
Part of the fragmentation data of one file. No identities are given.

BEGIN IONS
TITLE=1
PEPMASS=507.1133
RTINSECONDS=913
331.0878 93
332.0938 22
507.1122 100
END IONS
